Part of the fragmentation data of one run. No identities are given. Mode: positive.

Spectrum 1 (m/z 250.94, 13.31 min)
m/z | Rel. Int.
98.98 | 396
118.92 | 355
132.93 | 751
140.90 | 463
140.92 | 718
145.91 | 449
146.92 | 456
157.43 | 362
158.93 | 999
162.91 | 402
164.93 | 422
164.96 | 429
166.94 | 704
168.94 | 355
174.93 | 396
183.95 | 583
184.95 | 684
186.95 | 637
191.94 | 382
199.05 | 422
200.95 | 704
201.95 | 530
206.94 | 396
221.95 | 416
223.95 | 510
236.86 | 382
242.89 | 375
246.93 | 449

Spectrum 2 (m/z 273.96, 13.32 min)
m/z | Rel. Int.
96.93 | 173
132.93 | 337
140.92 | 961
144.01 | 320
156.93 | 176
158.93 | 999
158.98 | 216
164.92 | 302
168.93 | 184
174.90 | 282
176.94 | 279
177.90 | 233
180.91 | 173
182.91 | 184
182.93 | 190
186.92 | 276
187.93 | 184
198.94 | 176
211.91 | 190
212.92 | 173
212.95 | 202
214.92 | 478
219.93 | 236
221.94 | 176
226.94 | 196
227.90 | 363
230.96 | 322
260.93 | 248

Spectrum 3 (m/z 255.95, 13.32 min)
m/z | Rel. Int.
96.93 | 221
125.98 | 146
140.92 | 323
142.95 | 168
144.93 | 160
158.93 | 999
162.92 | 148
166.43 | 216
171.92 | 148
175.91 | 211
176.94 | 464
178.90 | 151
185.92 | 153
190.95 | 148
191.94 | 168
192.92 | 153
194.95 | 284
198.93 | 202
205.44 | 173
205.93 | 163
212.92 | 284
212.95 | 151
222.43 | 170
229.95 | 173
230.94 | 177
232.94 | 163
239.94 | 148
240.95 | 182

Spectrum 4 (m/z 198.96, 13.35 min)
m/z | Rel. Int.
109.94 | 456
114.92 | 527
115.98 | 274
116.93 | 285
122.95 | 999
124.02 | 379
132.93 | 362
134.94 | 285
138.97 | 505
140.96 | 829
150.96 | 274
151.95 | 384
155.88 | 324
156.96 | 296
156.98 | 329
157.09 | 340
158.97 | 670
159.97 | 263
160.93 | 302
162.95 | 346
163.95 | 390
170.09 | 263
170.96 | 302
174.97 | 307
176.98 | 719
178.93 | 263
186.94 | 390
194.91 | 494

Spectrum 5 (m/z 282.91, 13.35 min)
m/z | Rel. Int.
118.91 | 439
124.95 | 545
140.92 | 475
150.94 | 453
180.91 | 496
187.93 | 439
192.91 | 460
196.91 | 460
198.91 | 779
206.94 | 468
211.11 | 524
211.95 | 496
212.95 | 524
216.93 | 446
218.89 | 999
226.91 | 432
231.90 | 531
232.94 | 864
242.44 | 453
245.92 | 496
251.91 | 439
253.93 | 503
261.42 | 475
261.93 | 439
269.92 | 524
270.91 | 496
271.90 | 659
280.88 | 439

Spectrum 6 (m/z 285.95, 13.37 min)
m/z | Rel. Int.
113.07 | 471
114.92 | 507
144.91 | 324
150.94 | 403
158.93 | 460
181.93 | 324
182.88 | 439
194.95 | 345
196.88 | 335
196.91 | 580
198.92 | 628
200.94 | 377
206.88 | 350
206.90 | 356
206.93 | 340
213.42 | 330
216.92 | 732
217.45 | 345
218.89 | 330
218.95 | 450
219.85 | 324
220.90 | 481
220.92 | 356
234.94 | 748
242.90 | 377
243.41 | 398
243.93 | 408
244.92 | 999

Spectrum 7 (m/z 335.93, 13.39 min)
m/z | Rel. Int.
176.90 | 336
194.88 | 294
217.88 | 353
220.89 | 327
222.87 | 298
235.91 | 323
247.89 | 269
252.91 | 298
253.91 | 285
255.86 | 294
256.89 | 382
258.88 | 512
260.87 | 336
261.85 | 281
262.39 | 290
267.92 | 306
270.44 | 281
271.89 | 546
276.89 | 504
282.89 | 298
289.90 | 315
290.91 | 365
291.00 | 290
292.92 | 290
294.91 | 999
297.91 | 294
301.91 | 449
324.88 | 269

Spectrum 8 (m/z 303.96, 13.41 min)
m/z | Rel. Int.
101.95 | 352
184.94 | 319
190.04 | 333
213.24 | 295
214.46 | 305
220.46 | 328
226.91 | 999
227.94 | 291
237.91 | 314
238.87 | 314
243.56 | 338
244.92 | 638
249.58 | 333
251.41 | 295
251.92 | 366
256.01 | 295
261.41 | 314
261.92 | 352
262.93 | 441
267.91 | 295
270.91 | 328
270.92 | 558
272.92 | 295
276.40 | 347
280.94 | 586
281.93 | 352
289.35 | 328
293.91 | 324

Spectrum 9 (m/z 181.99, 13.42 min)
m/z | Rel. Int.
97.97 | 367
106.06 | 313
116.93 | 619
117.56 | 387
118.94 | 367
122.95 | 449
134.94 | 999
136.94 | 979
137.97 | 455
138.91 | 333
138.96 | 320
138.98 | 306
140.96 | 979
144.92 | 442
150.95 | 374
152.95 | 387
154.94 | 306
155.99 | 353
158.97 | 326
164.94 | 442
167.93 | 292
168.93 | 306
169.90 | 326
170.96 | 408
173.00 | 455
176.98 | 476
178.91 | 435
179.94 | 292

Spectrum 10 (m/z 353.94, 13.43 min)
m/z | Rel. Int.
186.93 | 413
193.90 | 478
206.40 | 427
219.93 | 478
242.92 | 507
245.89 | 507
246.90 | 507
250.52 | 536
251.87 | 528
257.88 | 500
265.36 | 485
266.86 | 434
270.92 | 673
275.90 | 427
282.59 | 630
282.91 | 463
288.93 | 869
291.12 | 478
293.90 | 427
294.90 | 999
296.46 | 579
312.91 | 854
321.80 | 558
323.90 | 427
330.41 | 558
330.92 | 659
331.13 | 442
338.35 | 420

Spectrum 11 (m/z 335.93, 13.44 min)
m/z | Rel. Int.
149.06 | 284
197.39 | 336
209.90 | 331
223.86 | 297
224.41 | 297
226.88 | 293
241.87 | 280
253.88 | 465
257.93 | 267
258.88 | 568
263.89 | 276
265.38 | 280
274.90 | 331
276.89 | 641
281.90 | 323
288.91 | 357
292.91 | 422
294.41 | 280
294.90 | 999
296.39 | 271
297.91 | 336
301.91 | 284
302.90 | 267
306.56 | 297
310.92 | 573
313.22 | 297
316.94 | 297
330.92 | 474

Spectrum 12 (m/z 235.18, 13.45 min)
m/z | Rel. Int.
96.93 | 329
104.97 | 422
116.91 | 385
116.94 | 366
117.93 | 354
126.93 | 341
128.95 | 335
132.90 | 385
132.94 | 410
145.91 | 360
154.94 | 341
155.92 | 366
168.92 | 416
172.90 | 329
172.92 | 372
174.94 | 385
176.91 | 366
176.94 | 379
182.94 | 999
184.93 | 459
191.94 | 428
193.95 | 391
196.92 | 348
200.95 | 682
201.95 | 372
208.90 | 348
216.93 | 385
230.93 | 335

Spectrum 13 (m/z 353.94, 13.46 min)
m/z | Rel. Int.
158.93 | 511
169.48 | 527
212.92 | 802
214.93 | 535
232.93 | 535
236.39 | 614
236.94 | 480
238.88 | 551
243.44 | 590
257.91 | 511
261.86 | 645
264.89 | 582
270.93 | 566
274.89 | 503
278.90 | 519
284.90 | 511
288.57 | 590
292.90 | 661
294.91 | 574
296.91 | 496
297.38 | 527
308.89 | 732
311.89 | 535
312.92 | 999
318.89 | 527
325.24 | 488
327.87 | 527
330.88 | 543

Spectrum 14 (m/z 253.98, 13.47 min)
m/z | Rel. Int.
158.93 | 749
158.96 | 375
159.41 | 369
165.90 | 369
168.90 | 399
175.94 | 434
176.94 | 404
185.91 | 363
190.94 | 434
194.94 | 541
194.95 | 416
197.03 | 357
208.97 | 458
212.94 | 600
213.93 | 755
213.96 | 410
214.92 | 815
214.93 | 357
220.91 | 446
226.47 | 369
230.93 | 666
231.44 | 434
231.94 | 399
232.93 | 999
239.94 | 619
240.43 | 541
244.44 | 452
249.45 | 410

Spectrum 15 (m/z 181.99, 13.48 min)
m/z | Rel. Int.
97.97 | 280
100.94 | 337
101.95 | 999
103.25 | 223
108.96 | 344
114.95 | 312
116.94 | 420
116.97 | 229
118.93 | 675
120.96 | 395
122.95 | 585
128.06 | 299
128.95 | 420
131.99 | 325
134.94 | 325
136.91 | 165
138.96 | 375
140.96 | 611
149.94 | 325
156.97 | 388
158.97 | 592
167.90 | 318
168.93 | 445
168.96 | 185
169.89 | 344
176.98 | 630
178.92 | 274
179.90 | 318

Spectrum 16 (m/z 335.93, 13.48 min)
m/z | Rel. Int.
162.92 | 326
194.91 | 342
204.94 | 331
212.92 | 536
214.93 | 347
233.95 | 363
234.91 | 626
237.90 | 358
249.38 | 431
251.02 | 400
256.89 | 636
258.88 | 699
258.92 | 368
259.88 | 394
268.92 | 352
271.89 | 505
274.90 | 452
275.40 | 358
276.89 | 999
277.89 | 363
292.90 | 442
294.82 | 442
295.92 | 352
298.90 | 415
312.92 | 762
323.86 | 347
328.93 | 363
332.38 | 337

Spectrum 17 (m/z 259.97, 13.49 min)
m/z | Rel. Int.
109.00 | 136
116.94 | 125
142.02 | 119
142.99 | 115
146.97 | 127
162.92 | 268
183.94 | 125
184.92 | 163
189.93 | 134
191.94 | 127
194.91 | 178
196.94 | 150
198.92 | 265
200.93 | 389
202.93 | 213
209.45 | 142
211.92 | 115
218.94 | 303
224.94 | 134
229.96 | 153
234.94 | 127
234.97 | 153
236.95 | 999
238.93 | 130
250.92 | 119
252.95 | 119
253.07 | 121
254.97 | 215

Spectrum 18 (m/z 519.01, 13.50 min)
m/z | Rel. Int.
140.14 | 345
145.01 | 394
271.09 | 321
283.07 | 388
368.48 | 327
395.48 | 612
411.30 | 333
411.86 | 315
412.82 | 593
415.33 | 394
415.81 | 406
424.48 | 357
431.33 | 448
432.37 | 454
433.49 | 448
441.83 | 351
442.48 | 333
445.81 | 351
448.37 | 369
451.50 | 406
452.87 | 406
475.82 | 424
480.52 | 400
489.49 | 999
498.49 | 448
498.52 | 551
501.24 | 321
507.52 | 448

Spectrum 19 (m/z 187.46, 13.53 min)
m/z | Rel. Int.
90.01 | 731
97.99 | 828
100.99 | 938
103.95 | 670
114.92 | 779
116.96 | 743
118.94 | 621
120.97 | 670
125.98 | 914
132.94 | 646
134.96 | 743
135.48 | 779
135.97 | 585
143.02 | 755
143.95 | 719
144.96 | 999
145.95 | 634
146.01 | 792
148.11 | 560
149.12 | 840
156.03 | 853
156.45 | 767
160.94 | 719
163.45 | 755
164.01 | 573
165.01 | 548
171.96 | 914
178.93 | 560

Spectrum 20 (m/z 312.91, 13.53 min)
m/z | Rel. Int.
145.02 | 450
156.11 | 443
156.89 | 437
158.93 | 390
174.90 | 999
174.96 | 476
188.03 | 377
191.38 | 423
192.91 | 748
204.94 | 364
219.92 | 754
219.95 | 476
224.44 | 516
224.91 | 900
233.91 | 628
242.92 | 860
243.91 | 370
249.17 | 384
252.93 | 377
256.90 | 483
260.94 | 642
265.91 | 463
270.92 | 397
274.91 | 423
291.91 | 410
293.86 | 384
298.91 | 417
301.91 | 377

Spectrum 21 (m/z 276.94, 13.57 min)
m/z | Rel. Int.
164.96 | 227
167.92 | 384
170.96 | 245
173.94 | 252
176.90 | 304
182.93 | 238
183.92 | 307
184.40 | 285
185.91 | 241
186.41 | 241
188.97 | 256
192.45 | 278
194.94 | 223
196.42 | 468
198.93 | 750
200.93 | 252
209.38 | 256
212.93 | 377
216.95 | 223
218.92 | 238
219.90 | 216
223.43 | 230
228.93 | 249
230.94 | 413
232.94 | 230
234.95 | 999
237.19 | 223
247.88 | 304

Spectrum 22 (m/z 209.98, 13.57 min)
m/z | Rel. Int.
97.99 | 846
103.94 | 442
116.92 | 374
116.94 | 618
118.45 | 496
120.95 | 473
122.95 | 671
123.95 | 374
124.98 | 412
134.48 | 397
134.94 | 450
140.96 | 999
144.95 | 366
149.91 | 511
152.90 | 366
153.97 | 473
156.98 | 450
163.97 | 526
166.97 | 458
168.93 | 420
170.96 | 442
176.98 | 839
178.98 | 526
180.92 | 442
194.91 | 686
196.91 | 541
200.95 | 442
205.92 | 389

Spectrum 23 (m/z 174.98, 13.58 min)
m/z | Rel. Int.
92.66 | 53
113.96 | 412
116.93 | 605
117.93 | 298
118.94 | 500
120.95 | 96
130.98 | 438
133.98 | 535
134.10 | 105
134.94 | 561
137.94 | 543
138.96 | 999
139.97 | 456
156.97 | 438
158.97 | 438
161.00 | 430
165.01 | 254
168.97 | 298
170.98 | 298
171.44 | 166
174.97 | 885

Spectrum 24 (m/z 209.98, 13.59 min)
m/z | Rel. Int.
97.96 | 363
115.97 | 335
120.95 | 318
122.95 | 631
133.98 | 296
134.98 | 329
138.13 | 363
138.96 | 346
140.96 | 380
142.99 | 357
150.96 | 307
153.97 | 262
156.97 | 296
158.97 | 999
160.91 | 246
161.96 | 368
167.05 | 324
168.93 | 279
168.97 | 285
169.91 | 352
172.92 | 268
176.98 | 899
187.93 | 285
191.42 | 301
194.91 | 312
194.99 | 268
195.91 | 301
196.91 | 335

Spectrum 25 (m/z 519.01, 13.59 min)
m/z | Rel. Int.
218.92 | 466
335.41 | 481
339.48 | 443
353.13 | 443
358.46 | 443
380.87 | 421
381.84 | 376
385.38 | 383
386.57 | 451
386.90 | 496
395.48 | 503
402.85 | 390
414.28 | 376
416.81 | 376
424.47 | 473
430.91 | 383
433.85 | 436
438.83 | 376
439.78 | 383
442.49 | 466
445.36 | 518
451.50 | 999
458.40 | 428
474.81 | 458
480.48 | 886
487.35 | 390
498.50 | 699
507.51 | 804

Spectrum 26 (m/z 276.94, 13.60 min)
m/z | Rel. Int.
134.94 | 999
170.92 | 372
175.93 | 372
180.95 | 444
190.91 | 405
192.39 | 438
194.91 | 438
198.93 | 895
199.02 | 405
212.92 | 398
213.92 | 548
216.94 | 405
216.96 | 392
218.89 | 392
228.94 | 424
229.12 | 438
230.94 | 875
233.91 | 457
234.95 | 633
235.41 | 470
235.95 | 392
236.95 | 405
237.43 | 418
240.08 | 398
240.94 | 450
253.42 | 385
260.91 | 431
272.89 | 398

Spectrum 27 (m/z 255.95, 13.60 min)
m/z | Rel. Int.
123.12 | 411
140.92 | 568
149.91 | 379
167.92 | 411
172.92 | 424
176.91 | 424
194.92 | 692
195.91 | 392
199.42 | 438
201.91 | 575
204.93 | 633
208.91 | 438
212.92 | 444
212.95 | 470
213.93 | 411
214.92 | 418
216.93 | 503
218.93 | 385
221.93 | 431
222.43 | 418
222.92 | 392
231.43 | 457
234.94 | 999
235.94 | 509
237.93 | 392
240.93 | 464
248.95 | 424
252.95 | 561

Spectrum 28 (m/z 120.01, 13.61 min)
m/z | Rel. Int.
98.66 | 468
102.93 | 542
106.07 | 999
120.08 | 850

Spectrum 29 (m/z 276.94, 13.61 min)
m/z | Rel. Int.
128.98 | 301
135.04 | 270
155.92 | 261
164.89 | 288
180.94 | 310
183.91 | 414
185.91 | 315
196.93 | 283
198.93 | 675
200.92 | 364
203.00 | 315
204.42 | 283
215.02 | 310
216.94 | 752
216.97 | 351
221.93 | 544
231.93 | 266
232.43 | 261
234.95 | 999
236.96 | 653
238.42 | 257
238.93 | 288
239.94 | 279
240.43 | 270
240.90 | 279
241.95 | 310
243.91 | 364
248.94 | 266

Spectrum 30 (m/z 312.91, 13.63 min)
m/z | Rel. Int.
158.93 | 559
162.92 | 568
176.94 | 641
189.88 | 559
190.36 | 550
198.91 | 578
203.92 | 944
206.91 | 632
214.87 | 596
232.94 | 578
237.93 | 568
239.88 | 798
239.94 | 651
249.91 | 568
252.92 | 568
257.40 | 678
257.95 | 568
260.92 | 678
260.94 | 999
263.90 | 586
269.93 | 568
270.43 | 660
271.43 | 632
276.91 | 660
281.90 | 660
291.39 | 568
295.92 | 623
307.90 | 678

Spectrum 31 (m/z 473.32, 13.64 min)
m/z | Rel. Int.
126.00 | 714
154.90 | 637
160.02 | 494
200.07 | 779
263.84 | 834
281.15 | 637
293.90 | 571
323.23 | 758
327.96 | 527
328.17 | 856
341.83 | 659
343.96 | 582
354.80 | 538
361.31 | 538
371.86 | 527
374.35 | 527
374.86 | 944
377.84 | 527
379.85 | 670
383.20 | 823
388.90 | 505
412.88 | 626
414.83 | 702
428.34 | 648
429.80 | 626
429.86 | 648
439.83 | 768
473.33 | 999

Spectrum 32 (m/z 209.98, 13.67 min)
m/z | Rel. Int.
115.97 | 364
125.99 | 899
138.97 | 364
140.96 | 999
143.49 | 375
144.95 | 348
149.46 | 414
158.97 | 856
161.95 | 370
166.47 | 326
168.93 | 761
168.97 | 370
170.97 | 397
172.97 | 331
175.12 | 386
175.99 | 392
176.98 | 872
178.92 | 409
180.90 | 348
180.97 | 331
184.45 | 359
184.95 | 596
185.48 | 342
186.97 | 558
187.96 | 326
193.96 | 364
199.93 | 359
207.44 | 326

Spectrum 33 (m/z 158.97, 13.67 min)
m/z | Rel. Int.
97.96 | 342
97.97 | 281
98.00 | 237
107.96 | 370
116.47 | 381
116.97 | 397
118.95 | 281
120.93 | 348
122.95 | 315
125.47 | 326
128.94 | 254
131.97 | 386
133.92 | 309
133.98 | 999
134.48 | 359
134.95 | 745
135.98 | 353
138.03 | 243
139.96 | 370
140.96 | 326
141.96 | 265
142.99 | 260
150.92 | 276
150.95 | 270
152.95 | 243
156.50 | 364
156.97 | 298
158.97 | 491

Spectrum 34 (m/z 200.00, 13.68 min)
m/z | Rel. Int.
100.94 | 84
116.93 | 93
117.43 | 78
120.95 | 145
122.95 | 454
123.95 | 112
131.97 | 105
133.46 | 75
134.94 | 80
138.95 | 247
140.96 | 999
142.93 | 92
147.47 | 100
150.96 | 161
152.95 | 150
154.91 | 76
156.96 | 126
157.96 | 145
158.97 | 902
159.97 | 204
168.97 | 113
169.93 | 97
174.97 | 204
175.98 | 137
176.94 | 92
176.98 | 710
177.98 | 128
194.99 | 121

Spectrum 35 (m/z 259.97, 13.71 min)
m/z | Rel. Int.
106.96 | 185
115.97 | 168
118.95 | 188
153.95 | 177
158.97 | 194
159.93 | 166
162.01 | 283
176.15 | 214
182.93 | 180
183.92 | 168
186.41 | 168
196.95 | 174
200.00 | 205
200.45 | 225
200.93 | 962
206.92 | 203
206.96 | 168
216.93 | 322
218.94 | 522
219.94 | 294
222.95 | 197
230.93 | 208
234.94 | 214
234.96 | 205
236.95 | 999
237.95 | 225
248.94 | 205
256.89 | 171

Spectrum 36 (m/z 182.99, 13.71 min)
m/z | Rel. Int.
50.75 | 297
97.00 | 307
97.97 | 297
98.00 | 323
101.96 | 421
106.96 | 307
107.96 | 276
115.98 | 333
116.93 | 333
122.95 | 276
123.08 | 323
124.97 | 593
132.90 | 328
133.98 | 375
134.94 | 281
138.09 | 338
140.47 | 286
140.96 | 671
142.99 | 661
144.96 | 354
158.97 | 671
159.97 | 281
168.97 | 708
169.02 | 291
170.96 | 302
176.98 | 999
177.98 | 468
180.93 | 328

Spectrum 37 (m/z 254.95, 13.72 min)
m/z | Rel. Int.
101.95 | 275
116.93 | 240
137.44 | 196
140.92 | 209
152.93 | 285
152.95 | 209
158.93 | 244
159.43 | 220
172.94 | 192
173.94 | 220
174.89 | 295
176.94 | 216
181.94 | 199
193.93 | 203
196.92 | 192
204.92 | 343
209.94 | 247
210.74 | 216
212.94 | 233
216.94 | 230
230.94 | 244
233.92 | 240
234.95 | 999
236.95 | 247
239.93 | 258
240.95 | 264
242.45 | 209
254.92 | 209

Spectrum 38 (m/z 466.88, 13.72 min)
m/z | Rel. Int.
282.87 | 463
292.90 | 634
297.00 | 658
297.91 | 536
304.84 | 487
314.80 | 471
329.85 | 609
331.88 | 463
334.87 | 885
341.34 | 552
344.16 | 674
344.90 | 479
357.87 | 617
364.77 | 560
365.35 | 585
370.88 | 999
373.84 | 715
382.18 | 487
385.37 | 585
386.89 | 495
388.90 | 495
392.79 | 479
392.88 | 544
397.86 | 536
400.37 | 536
407.84 | 926
409.84 | 560
425.84 | 495

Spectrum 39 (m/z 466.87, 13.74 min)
m/z | Rel. Int.
301.10 | 391
305.86 | 410
306.83 | 502
313.85 | 391
323.35 | 366
325.85 | 459
336.93 | 360
342.38 | 366
342.84 | 385
348.85 | 360
352.88 | 633
353.29 | 391
354.76 | 379
360.84 | 360
362.82 | 360
366.46 | 379
370.88 | 999
371.82 | 428
372.17 | 484
376.83 | 379
378.84 | 348
381.87 | 484
385.85 | 379
388.90 | 379
399.84 | 776
406.21 | 354
409.38 | 440
412.86 | 422

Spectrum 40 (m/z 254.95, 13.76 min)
m/z | Rel. Int.
144.98 | 442
154.46 | 473
165.92 | 465
169.42 | 412
171.02 | 458
176.40 | 412
176.90 | 999
177.90 | 549
177.92 | 412
184.95 | 427
193.05 | 458
194.91 | 785
198.94 | 412
200.95 | 869
201.94 | 480
203.40 | 412
203.91 | 526
206.93 | 602
212.93 | 465
213.92 | 442
216.93 | 984
217.93 | 602
218.93 | 480
230.93 | 503
231.94 | 595
234.94 | 519
239.94 | 420
241.93 | 511

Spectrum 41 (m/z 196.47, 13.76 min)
m/z | Rel. Int.
95.98 | 175
101.00 | 163
109.96 | 157
110.01 | 203
116.93 | 212
117.95 | 215
120.05 | 166
120.95 | 157
126.97 | 169
134.94 | 277
138.95 | 590
139.96 | 166
144.96 | 175
154.97 | 163
156.96 | 504
157.93 | 188
157.97 | 200
161.57 | 212
164.98 | 258
167.04 | 188
174.97 | 999
178.01 | 200
180.95 | 203
181.05 | 163
183.91 | 166
192.04 | 181
193.91 | 166
193.96 | 234

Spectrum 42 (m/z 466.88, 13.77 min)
m/z | Rel. Int.
274.89 | 415
275.87 | 380
300.94 | 408
302.85 | 408
310.93 | 353
316.85 | 394
328.37 | 469
329.89 | 455
335.88 | 387
340.86 | 503
344.80 | 503
349.32 | 380
352.87 | 999
353.14 | 619
357.97 | 455
365.82 | 387
365.87 | 408
368.88 | 408
370.89 | 714
371.80 | 428
373.30 | 374
377.86 | 462
379.85 | 380
379.92 | 367
388.35 | 571
394.87 | 476
400.01 | 421
402.89 | 482

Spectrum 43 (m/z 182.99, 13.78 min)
m/z | Rel. Int.
88.95 | 385
97.96 | 457
98.97 | 457
99.94 | 391
106.96 | 686
116.93 | 361
116.98 | 523
120.95 | 343
122.02 | 385
122.95 | 927
131.98 | 307
133.98 | 722
134.48 | 367
134.94 | 578
134.98 | 343
140.96 | 999
141.97 | 373
142.99 | 373
150.95 | 361
152.95 | 379
158.97 | 674
160.96 | 313
161.96 | 415
168.97 | 644
174.98 | 488
178.00 | 367
178.92 | 355
178.99 | 301

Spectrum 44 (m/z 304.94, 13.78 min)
m/z | Rel. Int.
184.88 | 331
185.99 | 326
187.90 | 315
192.90 | 315
195.92 | 310
204.88 | 304
220.94 | 304
221.93 | 326
225.39 | 315
227.40 | 331
228.88 | 402
233.90 | 413
236.90 | 353
237.88 | 597
239.88 | 310
240.39 | 342
245.89 | 999
252.94 | 337
256.93 | 315
258.91 | 396
260.92 | 315
261.92 | 369
263.90 | 690
267.40 | 402
271.92 | 342
273.89 | 320
284.85 | 320
286.92 | 369

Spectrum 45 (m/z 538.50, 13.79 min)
m/z | Rel. Int.
309.87 | 301
330.47 | 277
359.88 | 237
385.48 | 281
404.50 | 281
422.16 | 245
424.49 | 217
432.56 | 249
434.17 | 249
442.49 | 293
442.57 | 229
442.65 | 245
451.32 | 273
451.50 | 381
458.82 | 245
461.87 | 245
469.81 | 225
480.49 | 273
480.98 | 233
484.80 | 217
486.31 | 293
489.49 | 441
496.81 | 249
498.50 | 999
498.61 | 221
499.01 | 297
507.50 | 666
538.25 | 289

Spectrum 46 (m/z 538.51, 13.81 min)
m/z | Rel. Int.
372.84 | 283
376.48 | 257
390.81 | 283
405.85 | 248
406.83 | 243
407.15 | 288
412.47 | 257
413.80 | 274
415.81 | 310
424.48 | 572
433.49 | 306
442.49 | 544
449.41 | 252
451.50 | 472
452.00 | 315
458.81 | 279
460.49 | 288
461.01 | 252
473.34 | 342
477.81 | 252
479.30 | 243
480.49 | 360
480.99 | 329
489.48 | 257
498.50 | 999
498.99 | 270
507.51 | 635
507.82 | 261

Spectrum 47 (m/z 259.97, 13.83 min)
m/z | Rel. Int.
106.97 | 242
134.92 | 254
134.94 | 390
155.93 | 257
161.05 | 254
164.93 | 261
164.94 | 431
174.99 | 280
182.96 | 246
194.91 | 276
198.92 | 916
199.92 | 257
200.93 | 484
201.93 | 242
207.43 | 272
210.92 | 254
212.92 | 254
216.45 | 272
216.93 | 428
218.94 | 859
220.93 | 242
233.93 | 272
234.95 | 564
236.95 | 999
237.95 | 447
238.95 | 322
252.95 | 394
254.96 | 420

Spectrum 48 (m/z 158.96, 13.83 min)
m/z | Rel. Int.
88.95 | 527
89.94 | 329
97.96 | 431
97.98 | 520
97.99 | 390
101.95 | 370
106.96 | 773
107.47 | 397
107.97 | 410
108.96 | 356
115.97 | 999
116.47 | 445
116.93 | 678
116.98 | 424
119.96 | 397
122.95 | 329
125.48 | 520
125.97 | 390
126.54 | 417
128.95 | 438
131.98 | 410
133.98 | 363
139.95 | 342
142.95 | 410
142.98 | 547
143.99 | 349
150.95 | 363
152.96 | 370

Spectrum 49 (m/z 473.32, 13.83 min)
m/z | Rel. Int.
200.06 | 516
268.13 | 272
292.91 | 285
322.38 | 244
325.52 | 345
333.83 | 295
344.22 | 253
347.36 | 350
348.35 | 281
355.86 | 285
358.36 | 262
359.36 | 295
362.79 | 331
363.85 | 244
365.52 | 244
370.85 | 313
371.35 | 262
373.88 | 249
374.39 | 276
379.87 | 322
386.84 | 313
387.96 | 295
392.19 | 285
397.83 | 239
412.86 | 295
413.27 | 249
450.87 | 313
473.32 | 999

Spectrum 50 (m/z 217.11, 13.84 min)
m/z | Rel. Int.
100.99 | 423
102.95 | 481
118.94 | 438
134.94 | 416
135.01 | 510
138.91 | 401
142.04 | 423
147.93 | 496
155.92 | 795
155.98 | 460
157.00 | 379
158.93 | 787
158.97 | 394
162.96 | 401
169.11 | 525
173.13 | 503
173.94 | 780
181.98 | 379
182.93 | 394
188.96 | 401
192.44 | 467
194.91 | 387
200.00 | 999
201.44 | 394
201.95 | 510
209.96 | 379
214.96 | 467
217.11 | 394

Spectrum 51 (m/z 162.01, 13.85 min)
m/z | Rel. Int.
88.95 | 415
97.96 | 363
99.74 | 65
100.93 | 506
101.96 | 221
104.00 | 279
104.04 | 246
106.06 | 396
106.96 | 539
113.96 | 506
119.07 | 409
120.08 | 396
124.98 | 376
125.93 | 344
127.94 | 448
128.95 | 389
131.07 | 396
133.98 | 999
134.10 | 454
134.95 | 435
135.11 | 402
140.03 | 272
145.08 | 578
145.64 | 253
152.95 | 402
154.90 | 318
154.95 | 441
156.96 | 234

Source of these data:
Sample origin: Homo sapiens
Mass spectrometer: maXis
Preparation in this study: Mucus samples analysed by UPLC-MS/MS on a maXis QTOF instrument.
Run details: material: sinus mucus
Project: CF sinusitis samples
Accession: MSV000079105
